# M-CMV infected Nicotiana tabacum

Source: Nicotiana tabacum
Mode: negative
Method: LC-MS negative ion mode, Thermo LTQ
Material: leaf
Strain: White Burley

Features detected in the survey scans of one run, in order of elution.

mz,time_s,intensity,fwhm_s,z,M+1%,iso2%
835.5,344,5.4e3,3,-,-,-
653.5,344,5.3e3,3,1,41,-
318.6,344,2.7e6,2,1,17,2
317.0,344,2.2e5,2,-,-,-
637.5,344,1.4e5,2,1,36,10
711.0,344,2.0e4,2,-,-,-
764.6,344,1.7e4,2,1,75,15
364.4,344,1.3e4,2,1,26,-
635.1,344,1.3e4,2,-,-,-
955.9,344,1.2e4,1,-,-,-
665.6,344,1.0e4,2,1,61,-
650.6,344,1.0e4,2,1,51,-
953.2,344,9.3e3,3,-,-,-
667.6,344,7.9e3,2,1,59,-
819.3,344,7.5e3,5,1,74,-
836.3,344,7.3e3,5,-,-,-
416.4,344,5.6e3,2,-,-,-
697.0,344,4.6e3,2,1,58,-
317.7,345,6.8e5,2,-,-,-
636.5,345,7.3e4,2,-,-,-
676.5,345,1.9e4,2,1,40,16
635.8,345,1.6e4,1,-,-,-
676.0,345,1.5e4,3,-,-,-
356.5,345,1.0e4,5,-,-,-
722.6,345,9.2e3,2,1,39,-
663.8,345,7.3e3,2,-,-,-
703.6,345,5.4e3,3,-,-,-
854.1,345,7.5e3,5,-,-,-
777.4,345,6.0e3,10,-,-,-
871.2,345,5.9e3,5,-,-,-
857.2,345,5.0e3,6,-,-,-
452.5,345,1.8e4,2,1,35,-
720.8,345,5.0e3,2,-,-,-
433.5,345,4.8e3,2,1,41,-
593.9,346,8.7e3,2,1,58,-
858.6,346,6.1e3,5,-,-,-
580.2,346,6.1e3,2,1,33,-
372.7,346,5.3e3,3,-,-,-
731.7,346,7.0e3,6,-,-,-
352.5,346,6.2e3,2,-,-,-
